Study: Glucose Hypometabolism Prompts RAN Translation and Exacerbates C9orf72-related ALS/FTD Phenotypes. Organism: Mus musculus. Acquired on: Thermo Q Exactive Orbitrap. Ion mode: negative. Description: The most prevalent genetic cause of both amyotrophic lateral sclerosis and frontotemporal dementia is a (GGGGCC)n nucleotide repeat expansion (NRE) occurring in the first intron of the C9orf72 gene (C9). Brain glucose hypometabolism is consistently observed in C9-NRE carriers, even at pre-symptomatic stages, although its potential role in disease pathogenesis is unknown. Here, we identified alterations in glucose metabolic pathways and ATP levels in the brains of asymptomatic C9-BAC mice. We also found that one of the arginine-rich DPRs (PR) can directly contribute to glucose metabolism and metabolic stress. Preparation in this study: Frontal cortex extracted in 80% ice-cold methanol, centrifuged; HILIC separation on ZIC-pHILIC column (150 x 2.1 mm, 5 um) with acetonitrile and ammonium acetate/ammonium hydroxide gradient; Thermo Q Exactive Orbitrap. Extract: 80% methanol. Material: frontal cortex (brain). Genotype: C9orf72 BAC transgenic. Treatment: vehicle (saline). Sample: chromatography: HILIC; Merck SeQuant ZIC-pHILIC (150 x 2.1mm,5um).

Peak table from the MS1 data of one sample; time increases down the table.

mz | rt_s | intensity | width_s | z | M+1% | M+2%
165.077 | 460 | 2.7e4 | 18 | - | - | -
158.126 | 460 | 2.1e4 | 44 | - | - | -
199.072 | 460 | 2.0e4 | 26 | - | - | -
170.997 | 462 | 1.4e5 | 74 | - | - | -
372.970 | 462 | 4.3e4 | 61 | - | - | -
350.109 | 462 | 3.6e4 | 14 | - | - | -
204.970 | 462 | 2.4e4 | 38 | - | - | -
320.062 | 462 | 2.3e4 | 39 | - | - | -
165.030 | 462 | 2.1e4 | 158 | - | - | -
141.012 | 462 | 2.1e4 | 8 | - | - | -
137.986 | 463 | 5.4e4 | 104 | - | - | -
148.033 | 463 | 3.3e4 | 51 | - | - | -
276.931 | 463 | 2.9e4 | 48 | - | - | -
352.088 | 464 | 1.4e5 | 12 | 1 | 16 | -
334.026 | 464 | 2.4e4 | 8 | - | - | -
328.984 | 464 | 2.0e4 | 35 | - | - | -
235.953 | 466 | 8.2e4 | 22 | - | - | -
263.012 | 466 | 3.4e4 | 41 | - | - | -
328.963 | 466 | 2.6e4 | 32 | - | - | -
208.934 | 467 | 1.2e5 | 21 | - | - | -
174.992 | 467 | 1.1e5 | 151 | - | - | -
232.924 | 467 | 6.0e4 | 13 | - | - | -
170.833 | 467 | 5.2e4 | 12 | - | - | -
168.836 | 467 | 3.4e4 | 8 | - | - | -
336.898 | 467 | 3.2e4 | 16 | - | - | -
141.011 | 467 | 3.2e4 | 13 | - | - | -
214.833 | 467 | 2.6e4 | 18 | - | - | -
286.911 | 467 | 2.5e4 | 10 | - | - | -
463.012 | 467 | 2.3e4 | 35 | - | - | -
202.012 | 467 | 2.3e4 | 13 | - | - | -
234.975 | 467 | 2.2e4 | 32 | - | - | -
125.900 | 468 | 6.9e4 | 14 | - | - | -
203.023 | 468 | 6.3e4 | 88 | - | - | -
210.931 | 468 | 4.6e4 | 18 | - | - | -
141.022 | 468 | 3.4e4 | 43 | - | - | -
258.921 | 468 | 2.4e4 | 17 | - | - | -
217.083 | 470 | 8.3e4 | 8 | - | - | -
283.028 | 470 | 6.2e4 | 22 | - | - | -
328.045 | 470 | 5.2e4 | 8 | - | - | -
283.068 | 470 | 3.8e4 | 8 | - | - | -
282.054 | 470 | 3.0e4 | 5 | - | - | -
128.040 | 470 | 2.7e4 | 12 | - | - | -
143.991 | 470 | 2.3e4 | 34 | - | - | -
141.092 | 470 | 2.2e4 | 45 | - | - | -
262.955 | 470 | 2.1e4 | 34 | - | - | -
366.963 | 471 | 8.5e4 | 8 | - | - | -
289.037 | 471 | 7.1e4 | 8 | - | - | -
146.082 | 471 | 6.8e4 | 11 | - | - | -
123.056 | 471 | 5.1e4 | 160 | - | - | -
157.006 | 471 | 3.9e4 | 98 | - | - | -
385.025 | 471 | 3.3e4 | 8 | - | - | -
157.062 | 471 | 2.8e4 | 151 | - | - | -
290.990 | 471 | 2.7e4 | 5 | - | - | -
187.111 | 472 | 1.5e5 | 8 | - | - | -
233.077 | 472 | 7.6e4 | 6 | - | - | -
135.027 | 472 | 6.9e4 | 15 | - | - | -
223.009 | 472 | 6.5e4 | 15 | - | - | -
246.981 | 472 | 6.3e4 | 40 | - | - | -
181.009 | 472 | 5.6e4 | 43 | - | - | -
115.015 | 472 | 4.5e4 | 10 | - | - | -
124.007 | 472 | 3.6e4 | 60 | - | - | -
340.924 | 472 | 3.5e4 | 45 | - | - | -
129.032 | 472 | 2.0e4 | 12 | - | - | -
269.979 | 473 | 1.7e5 | 20 | - | - | -
188.049 | 473 | 1.6e5 | 15 | - | - | -
298.989 | 473 | 1.0e5 | 8 | - | - | -
128.072 | 473 | 9.1e4 | 11 | - | - | -
172.031 | 473 | 8.2e4 | 20 | - | - | -
185.978 | 473 | 4.7e4 | 16 | - | - | -
186.973 | 475 | 2.1e5 | 12 | - | - | -
262.989 | 475 | 1.7e5 | 20 | - | - | -
122.025 | 475 | 1.5e5 | 13 | - | - | -
211.008 | 475 | 1.1e5 | 19 | - | - | -
310.114 | 475 | 1.0e5 | 8 | - | - | -
381.009 | 475 | 8.1e4 | 17 | - | - | -
143.046 | 475 | 3.5e4 | 13 | - | - | -
280.067 | 476 | 1.0e5 | 20 | - | - | -
177.957 | 476 | 9.7e4 | 12 | - | - | -
300.112 | 476 | 4.5e4 | 16 | - | - | -
387.026 | 476 | 3.9e4 | 21 | - | - | -
293.033 | 477 | 1.5e5 | 10 | - | - | -
272.972 | 477 | 3.4e4 | 24 | - | - | -
925.707 | 478 | 1.3e5 | 14 | - | - | -
277.024 | 478 | 1.1e5 | 5 | - | - | -
133.031 | 478 | 1.1e5 | 7 | - | - | -
261.046 | 478 | 7.5e4 | 14 | - | - | -
222.011 | 478 | 4.9e4 | 9 | - | - | -
207.051 | 480 | 1.9e5 | 39 | - | - | -
114.024 | 480 | 1.5e5 | 12 | - | - | -
217.011 | 480 | 4.3e4 | 10 | - | - | -
186.035 | 480 | 4.1e4 | 16 | - | - | -
263.040 | 481 | 2.8e5 | 23 | - | - | -
126.998 | 481 | 1.7e5 | 10 | - | - | -
192.998 | 481 | 1.6e5 | 17 | - | - | -
185.012 | 481 | 1.5e5 | 15 | - | - | -
290.982 | 481 | 1.1e5 | 19 | - | - | -
271.975 | 481 | 9.0e4 | 5 | - | - | -
247.013 | 482 | 2.6e5 | 17 | - | - | -
289.985 | 482 | 1.4e5 | 19 | - | - | -
231.036 | 482 | 1.2e5 | 13 | - | - | -
71.014 | 483 | 2.9e5 | 8 | - | - | -
89.035 | 483 | 2.6e5 | 12 | - | - | -
122.025 | 483 | 1.7e5 | 13 | - | - | -
123.056 | 483 | 7.1e4 | 4 | - | - | -
213.004 | 483 | 3.0e4 | 8 | - | - | -
263.012 | 483 | 2.8e4 | 16 | - | - | -
126.031 | 484 | 1.7e5 | 462 | - | - | -
90.005 | 484 | 6.9e4 | 18 | - | - | -
179.035 | 484 | 6.7e4 | 6 | - | - | -
187.111 | 484 | 4.8e4 | 5 | - | - | -
198.074 | 486 | 1.2e5 | 8 | - | - | -
217.035 | 486 | 1.1e5 | 10 | - | - | -
181.061 | 486 | 2.0e4 | 8 | - | - | -
208.934 | 487 | 1.6e5 | 16 | - | - | -
226.012 | 487 | 1.4e5 | 32 | - | - | -
125.900 | 487 | 8.7e4 | 5 | - | - | -
372.116 | 487 | 7.5e4 | 10 | - | - | -
348.952 | 487 | 5.1e4 | 16 | - | - | -
387.025 | 487 | 2.5e4 | 8 | - | - | -
340.924 | 487 | 2.4e4 | 11 | - | - | -
194.906 | 488 | 1.5e5 | 10 | - | - | -
196.059 | 488 | 1.3e5 | 10 | - | - | -
227.999 | 488 | 1.0e5 | 18 | - | - | -
182.058 | 488 | 7.4e4 | 8 | - | - | -
171.020 | 488 | 3.9e4 | 12 | - | - | -
163.015 | 488 | 2.1e4 | 17 | - | - | -
345.080 | 488 | 2.0e4 | 7 | - | - | -
256.095 | 489 | 1.4e5 | 11 | - | - | -
364.087 | 489 | 1.2e5 | 12 | 1 | 18 | -
170.997 | 489 | 1.0e5 | 28 | - | - | -
127.003 | 489 | 5.6e4 | 7 | - | - | -
98.967 | 489 | 5.6e4 | 6 | - | - | -
153.019 | 489 | 5.0e4 | 49 | - | - | -
446.090 | 489 | 4.0e4 | 13 | - | - | -
168.030 | 489 | 3.8e4 | 7 | - | - | -
352.104 | 489 | 3.7e4 | 11 | - | - | -
235.953 | 490 | 2.2e5 | 15 | - | - | -
189.004 | 490 | 1.2e5 | 29 | - | - | -
234.033 | 490 | 9.2e4 | 38 | - | - | -
232.924 | 490 | 8.6e4 | 15 | - | - | -
210.931 | 490 | 8.5e4 | 10 | - | - | -
220.082 | 490 | 4.5e4 | 18 | - | - | -
256.019 | 490 | 4.5e4 | 11 | - | - | -
313.931 | 490 | 4.3e4 | 12 | - | - | -
170.046 | 490 | 4.2e4 | 8 | - | - | -
286.912 | 490 | 3.4e4 | 8 | - | - | -
240.969 | 492 | 5.2e4 | 7 | - | - | -
141.011 | 492 | 3.2e4 | 13 | - | - | -
241.093 | 492 | 2.7e4 | 7 | - | - | -
255.012 | 492 | 2.6e4 | 21 | - | - | -
223.020 | 493 | 1.5e5 | 35 | - | - | -
235.039 | 493 | 7.5e4 | 7 | - | - | -
273.038 | 493 | 3.6e4 | 4 | - | - | -
92.975 | 493 | 3.0e4 | 12 | - | - | -
686.141 | 494 | 1.5e5 | 12 | 1 | 28 | -
249.078 | 494 | 8.1e4 | 11 | - | - | -
187.038 | 494 | 7.7e4 | 8 | - | - | -
383.046 | 494 | 6.5e4 | 18 | - | - | -
125.900 | 494 | 6.4e4 | 10 | - | - | -
161.009 | 494 | 5.5e4 | 29 | - | - | -
187.097 | 494 | 4.4e4 | 12 | - | - | -
229.996 | 494 | 4.0e4 | 6 | - | - | -
181.009 | 494 | 3.7e4 | 11 | - | - | -
255.035 | 494 | 3.1e4 | 7 | - | - | -
209.989 | 494 | 2.8e4 | 7 | - | - | -
299.086 | 494 | 2.6e4 | 8 | - | - | -
130.957 | 494 | 2.5e4 | 19 | - | - | -
211.082 | 495 | 1.9e5 | 12 | - | - | -
365.035 | 495 | 6.2e4 | 11 | - | - | -
116.972 | 495 | 5.4e4 | 21 | - | - | -
159.030 | 495 | 3.9e4 | 19 | - | - | -
409.109 | 495 | 2.6e4 | 7 | - | - | -
185.057 | 495 | 2.5e4 | 8 | - | - | -
193.024 | 495 | 2.5e4 | 8 | - | - | -
357.088 | 497 | 6.7e4 | 12 | - | - | -
204.087 | 497 | 5.4e4 | 12 | - | - | -
129.031 | 497 | 3.6e4 | 12 | - | - | -
119.069 | 497 | 2.7e4 | 11 | - | - | -
172.061 | 497 | 2.6e4 | 11 | - | - | -
139.040 | 497 | 2.3e4 | 10 | - | - | -
322.114 | 498 | 1.0e5 | 11 | - | - | -
141.030 | 498 | 5.3e4 | 121 | - | - | -
119.025 | 498 | 3.6e4 | 10 | - | - | -
174.992 | 499 | 1.2e5 | 87 | - | - | -
150.976 | 499 | 1.0e5 | 6 | - | - | -
203.023 | 499 | 6.8e4 | 25 | - | - | -
156.963 | 499 | 5.6e4 | 11 | - | - | -
121.039 | 499 | 5.4e4 | 28 | - | - | -
171.102 | 499 | 5.3e4 | 136 | - | - | -
164.035 | 499 | 4.6e4 | 50 | - | - | -
252.145 | 499 | 4.0e4 | 13 | - | - | -
242.966 | 499 | 3.0e4 | 7 | - | - | -
189.035 | 499 | 3.0e4 | 7 | - | - | -
344.029 | 500 | 8.7e4 | 12 | - | - | -
150.017 | 500 | 3.4e4 | 13 | - | - | -
345.141 | 500 | 3.3e4 | 10 | - | - | -
88.012 | 500 | 3.0e4 | 35 | - | - | -
325.041 | 501 | 2.1e5 | 15 | 1 | 13 | -
108.020 | 501 | 1.2e5 | 16 | - | - | -
89.001 | 501 | 1.2e5 | 6 | - | - | -
